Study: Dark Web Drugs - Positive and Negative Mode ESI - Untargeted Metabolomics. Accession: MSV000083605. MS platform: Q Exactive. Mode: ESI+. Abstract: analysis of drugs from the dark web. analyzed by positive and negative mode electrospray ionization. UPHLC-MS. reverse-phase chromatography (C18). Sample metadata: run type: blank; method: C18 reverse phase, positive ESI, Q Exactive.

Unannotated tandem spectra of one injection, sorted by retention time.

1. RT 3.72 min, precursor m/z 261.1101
118.9194 | 6
199.2400 | 5
237.9079 | 11
261.1093 | 100

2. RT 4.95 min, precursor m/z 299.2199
52.9933 | 6
55.0336 | 5
100.9850 | 5
183.8400 | 6
299.2194 | 100

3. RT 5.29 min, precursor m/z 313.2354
84.9598 | 14
174.8966 | 8
220.9051 | 10
248.9015 | 30
266.9117 | 21
313.2350 | 100

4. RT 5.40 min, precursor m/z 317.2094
55.9042 | 6
64.9183 | 6
71.9895 | 6
87.0442 | 19
217.9534 | 8
256.2631 | 14
257.2660 | 9
317.2093 | 100

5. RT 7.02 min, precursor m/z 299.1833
50.0810 | 5
56.0127 | 6
57.0059 | 5
253.1771 | 15
299.1825 | 100

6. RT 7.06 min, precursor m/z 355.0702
73.0470 | 34
75.0262 | 10
79.0212 | 17
91.0574 | 100
93.0366 | 16
95.0158 | 26
117.0728 | 16
131.0886 | 13
268.9782 | 12
285.0095 | 55
303.0191 | 9
308.8985 | 13
331.3028 | 10
355.0695 | 52

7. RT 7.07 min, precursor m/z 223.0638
51.1744 | 24
58.7954 | 24
83.0254 | 26
85.7897 | 28
85.8508 | 26
96.5053 | 28
108.5805 | 27
223.0635 | 100

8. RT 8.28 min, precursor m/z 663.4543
57.0704 | 25
327.0790 | 27
383.1410 | 48
439.2031 | 69
495.2658 | 100
551.3277 | 34
607.3877 | 18

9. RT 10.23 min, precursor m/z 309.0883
90.9766 | 43
210.0072 | 5
220.8839 | 4
227.0350 | 13
228.0198 | 12
229.0137 | 10
268.0616 | 100
309.0881 | 10

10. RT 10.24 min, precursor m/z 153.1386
70.9420 | 53
71.9405 | 35
88.9524 | 19
89.0019 | 72
98.0072 | 47
100.0143 | 26
101.0110 | 26
111.9682 | 100
112.0178 | 17
112.9666 | 35
117.9594 | 15
129.9788 | 41
130.9771 | 13
153.1385 | 54

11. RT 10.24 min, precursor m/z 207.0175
115.9639 | 100
116.9717 | 6
133.9745 | 38
156.9905 | 5
165.9908 | 8
184.0013 | 13
